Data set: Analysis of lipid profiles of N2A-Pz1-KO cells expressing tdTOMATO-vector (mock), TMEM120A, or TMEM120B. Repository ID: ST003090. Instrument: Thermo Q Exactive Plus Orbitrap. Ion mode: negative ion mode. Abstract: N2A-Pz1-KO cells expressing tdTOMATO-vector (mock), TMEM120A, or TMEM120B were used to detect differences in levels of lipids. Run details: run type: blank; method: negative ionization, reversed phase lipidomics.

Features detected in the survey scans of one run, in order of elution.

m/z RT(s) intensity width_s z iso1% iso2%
234.026 785 5.0e4 95 - - -
486.988 785 1.8e4 13 - - -
482.254 786 2.2e4 6 - - -
674.486 786 1.9e4 8 - - -
261.002 786 1.8e4 9 - - -
257.240 786 5.3e4 21 - - -
517.029 786 2.6e4 61 - - -
341.109 786 1.8e4 33 - - -
531.044 787 8.0e4 107 - - -
347.011 788 1.8e4 6 - - -
534.019 789 2.0e4 28 - - -
279.164 789 2.1e4 35 - - -
673.483 790 3.6e4 16 - - -
1092.245 790 2.3e4 10 - - -
205.050 790 2.0e4 94 - - -
315.075 790 5.3e4 11 - - -
1089.247 791 2.5e4 9 1 94 -
384.356 791 2.4e4 10 - - -
263.994 791 1.9e4 32 - - -
694.958 791 1.9e4 8 - - -
203.023 791 1.8e4 15 - - -
1116.265 791 4.6e4 9 1 96 87
224.028 791 3.1e4 10 - - -
318.974 791 2.3e4 70 - - -
227.093 791 1.8e4 17 - - -
382.377 792 8.0e4 14 - - -
353.023 793 4.9e4 113 - - -
297.047 793 3.6e4 8 - - -
699.498 793 2.5e4 18 1 61 -
723.498 793 2.6e4 16 - - -
403.264 793 1.8e4 4 - - -
412.286 794 7.6e4 15 1 34 -
443.391 794 1.9e4 12 - - -
267.233 794 1.8e4 24 - - -
235.022 794 4.4e4 33 - - -
269.101 794 1.7e4 18 - - -
375.985 794 1.7e4 15 - - -
463.377 795 3.2e4 12 - - -
1091.245 795 2.6e4 9 - - -
810.529 795 2.5e4 13 1 60 -
239.096 795 2.0e4 10 - - -
426.367 796 3.8e4 13 - - -
563.258 796 2.1e4 19 - - -
229.942 796 2.0e4 54 - - -
238.994 796 1.7e4 19 - - -
383.353 796 5.6e4 17 - - -
261.003 797 2.2e4 51 - - -
257.240 798 4.7e4 7 - - -
206.942 798 1.7e4 9 - - -
546.388 798 2.9e4 19 - - -
322.981 799 4.4e4 114 - - -
610.904 800 1.9e4 18 - - -
790.562 800 1.9e4 14 - - -
294.950 801 1.8e4 31 - - -
613.048 802 3.5e4 78 - - -
515.389 802 2.1e4 19 - - -
344.979 803 1.8e4 17 - - -
675.065 803 1.7e4 6 - - -
239.095 804 2.0e4 8 - - -
1191.283 804 3.6e4 8 - - -
224.028 805 3.7e4 9 - - -
1163.264 805 2.1e4 11 - - -
477.358 805 4.2e4 12 1 35 -
1190.282 806 2.6e4 11 - - -
532.048 806 1.9e4 85 - - -
316.075 806 1.9e4 7 - - -
545.384 807 6.4e4 20 - - -
257.240 807 5.2e4 13 - - -
1192.281 807 3.3e4 11 1 73 -
675.499 807 3.1e4 12 - - -
1165.262 808 2.6e4 15 1 78 62
743.140 808 2.3e4 9 - - -
1164.264 808 2.0e4 11 - - -
365.236 808 1.8e4 7 - - -
239.129 809 4.1e4 23 - - -
397.368 809 2.4e4 16 - - -
701.514 810 5.1e4 17 - - -
434.311 810 4.0e4 20 - - -
439.379 810 5.5e4 23 - - -
394.377 810 4.2e4 14 - - -
475.344 810 2.8e4 16 - - -
760.505 810 2.0e4 29 - - -
477.322 811 4.7e4 24 - - -
271.020 811 4.0e4 119 - - -
379.358 811 4.1e4 17 1 28 -
348.966 811 2.2e4 6 - - -
481.462 811 1.9e4 7 - - -
244.953 811 1.8e4 12 - - -
702.517 812 2.5e4 15 - - -
430.340 813 5.3e4 17 - - -
432.341 813 4.5e4 23 - - -
482.327 813 3.3e4 16 - - -
499.473 813 3.1e4 11 - - -
239.094 813 2.0e4 15 - - -
229.181 813 1.8e4 32 - - -
699.479 813 4.4e4 23 - - -
407.292 813 3.4e4 12 - - -
759.502 814 3.4e4 23 - - -
493.352 814 3.0e4 19 - - -
401.344 814 3.0e4 13 - - -
